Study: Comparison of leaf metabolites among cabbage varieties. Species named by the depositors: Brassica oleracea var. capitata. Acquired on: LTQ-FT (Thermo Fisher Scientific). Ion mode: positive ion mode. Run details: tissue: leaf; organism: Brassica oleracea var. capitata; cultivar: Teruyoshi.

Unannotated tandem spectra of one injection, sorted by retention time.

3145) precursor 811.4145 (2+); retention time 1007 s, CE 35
productMz <- c(736.6271, 680.1621, 737.5019, 788.2651, 666.0999, 1164.6384, 1165.5381, 722.6759, 680.9605, 793.1667, 1221.6559, 1066.5029, 1222.6198, 789.1000, 728.0917, 801.8387, 1065.4644, 1166.4987, 666.8524, 794.0677, 723.4337, 994.4194)
int <- c(1000, 515, 238, 197, 156, 143, 132, 122, 121, 86, 63, 62, 57, 56, 52, 52, 48, 46, 44, 44, 44, 32)

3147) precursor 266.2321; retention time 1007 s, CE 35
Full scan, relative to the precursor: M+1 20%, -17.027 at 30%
productMz <- c(238.0117, 248.0675, 202.1002, 251.0823, 166.0823, 250.2646, 249.0601, 174.1005, 167.1423, 206.7959, 203.1302)
int <- c(1000, 448, 427, 170, 164, 161, 97, 77, 62, 35, 31)

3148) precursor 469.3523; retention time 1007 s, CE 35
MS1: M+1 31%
productMz <- c(451.1181, 379.0315, 235.2948, 454.2257, 338.3068, 425.1430, 322.3585, 378.4247, 387.4328, 428.0968, 340.3297, 216.9187, 408.3869, 269.2936, 447.1668, 356.3251, 352.3491, 454.9847, 421.3314, 275.3053, 423.2205, 397.1760)
int <- c(1000, 268, 246, 222, 158, 157, 137, 125, 124, 124, 115, 103, 98, 90, 82, 72, 72, 71, 68, 66, 61, 53)

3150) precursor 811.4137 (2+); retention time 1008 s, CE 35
productMz <- c(736.9639, 680.5185, 736.3010, 788.2330, 679.8187, 1165.6052, 1164.5178, 793.5513, 722.6713, 666.4860, 789.0092, 1065.5632, 723.5137, 1221.6219, 727.8116, 1222.5825, 665.7303, 1066.5323, 1166.6096, 994.4484, 995.4675, 801.6877)
int <- c(1000, 468, 315, 199, 171, 156, 136, 110, 104, 95, 91, 83, 71, 63, 63, 61, 53, 42, 39, 37, 36, 36)

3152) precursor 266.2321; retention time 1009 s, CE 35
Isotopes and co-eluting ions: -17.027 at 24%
productMz <- c(237.9392, 248.0938, 202.1007, 251.0328, 166.1658, 249.1307, 207.0878, 223.0228, 250.1157, 166.9524, 222.0099, 221.1396, 174.0389)
int <- c(1000, 675, 595, 210, 131, 124, 100, 50, 50, 48, 47, 35, 31)

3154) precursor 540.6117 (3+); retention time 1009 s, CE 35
productMz <- c(736.7197, 491.4910, 426.1347, 509.9558, 525.5679, 506.1426, 665.9944, 395.6157, 583.2393, 680.0615, 943.5325, 435.3464, 1066.4788, 379.1157, 877.4817, 719.5685, 489.6684, 767.7701, 698.4642, 686.3941, 422.2664, 365.5548)
int <- c(1000, 222, 215, 171, 160, 151, 149, 122, 87, 57, 54, 51, 51, 50, 48, 43, 40, 40, 39, 37, 36, 35)

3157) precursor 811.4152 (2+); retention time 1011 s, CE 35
productMz <- c(736.7216, 680.1683, 737.4930, 788.4815, 1165.5323, 666.3903, 681.0408, 723.0284, 1164.5518, 1066.5127, 1065.5159, 794.1282, 802.1256, 722.3469, 1221.6693, 793.1972, 1222.6156, 1166.7090, 995.4859, 671.4294, 1223.6447, 994.4551)
int <- c(1000, 603, 298, 261, 189, 162, 145, 123, 98, 87, 66, 65, 65, 64, 59, 57, 50, 42, 41, 36, 35, 32)

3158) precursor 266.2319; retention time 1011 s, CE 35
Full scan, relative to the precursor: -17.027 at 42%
productMz <- c(248.0912, 237.9893, 207.1472, 202.0094, 250.9938, 174.1360, 249.9556, 249.2533, 166.1286, 225.0829, 222.0467, 195.0114, 224.2394, 166.9985, 239.0660)
int <- c(1000, 966, 652, 556, 306, 135, 133, 100, 77, 56, 46, 43, 36, 35, 33)

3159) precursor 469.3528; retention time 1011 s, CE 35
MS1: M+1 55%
productMz <- c(451.0598, 449.0874, 379.2753, 457.9688, 414.8421, 402.1993, 444.1731, 307.3639, 419.8083, 339.0563, 388.0685, 454.2451, 405.9472, 325.1100, 254.2644, 289.3051, 340.0756, 413.2105, 439.2386, 422.9443, 405.0992, 408.7576)
int <- c(1000, 470, 446, 409, 373, 253, 239, 221, 214, 209, 102, 83, 79, 73, 70, 68, 65, 53, 53, 52, 47, 44)

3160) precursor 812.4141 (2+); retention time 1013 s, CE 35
productMz <- c(737.5535, 681.0629, 736.6846, 789.0342, 680.1950, 1166.5195, 1165.4600, 794.2552, 666.6784, 802.7130, 723.2475, 738.4884, 667.4752, 1223.5339, 1167.5507, 1222.6124, 795.0344, 724.0159, 1066.4861, 1164.4984, 1067.4852, 728.6164)
int <- c(1000, 438, 294, 245, 195, 149, 115, 115, 96, 90, 80, 66, 54, 53, 47, 46, 46, 46, 44, 42, 42, 41)

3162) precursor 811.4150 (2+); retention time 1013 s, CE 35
productMz <- c(736.6264, 680.1130, 737.3677, 1165.6321, 680.9557, 1164.4990, 666.1465, 788.5743, 722.8057, 787.9029, 793.9506, 1221.6578, 793.0195, 738.0295, 727.7285, 801.7188, 1066.5203, 667.0062, 1222.5894, 1166.6963, 1065.4528, 994.4744)
int <- c(1000, 476, 268, 141, 137, 132, 128, 101, 97, 81, 69, 61, 54, 48, 48, 46, 45, 40, 35, 34, 31, 31)

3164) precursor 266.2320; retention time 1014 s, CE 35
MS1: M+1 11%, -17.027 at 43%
productMz <- c(207.1159, 238.0477, 248.1246, 202.0585, 251.0712, 249.2223, 250.1447, 167.1063, 166.1036, 225.0144, 174.0396)
int <- c(1000, 912, 578, 421, 175, 130, 94, 70, 68, 50, 37)
